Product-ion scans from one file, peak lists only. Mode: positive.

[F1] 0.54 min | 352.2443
- 194.1152,174
- 209.9660,164
- 210.1102,119
- 222.9738,1000
- 223.9826,210
- 240.9844,339
- 274.9794,277
- 282.9052,289
- 287.1685,193
- 291.1568,200
- 293.1362,213
- 306.2408,148
- 334.8752,169
- 334.8988,260

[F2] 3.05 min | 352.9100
- 209.0786,94
- 216.9228,136
- 223.0942,110
- 226.9518,80
- 235.1307,64
- 265.1412,207
- 274.9794,82
- 285.1803,104
- 293.1362,82
- 293.1723,71
- 295.1517,111
- 306.9149,92
- 334.8752,1000
- 334.8987,585

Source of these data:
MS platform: LTQ Orbitrap
Study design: Reference polyphenol standards (flavonoids) were analysed by direct infusion nanoESI with multi-stage MSn fragmentation to build spectral trees. The aim is compound differentiation and annotation, not a biological comparison.
Sample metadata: run type: standard; material: polyphenol standard compound; extract: 75% methanol with 0.1% formic acid
Study: MSn study of polyphenol standards
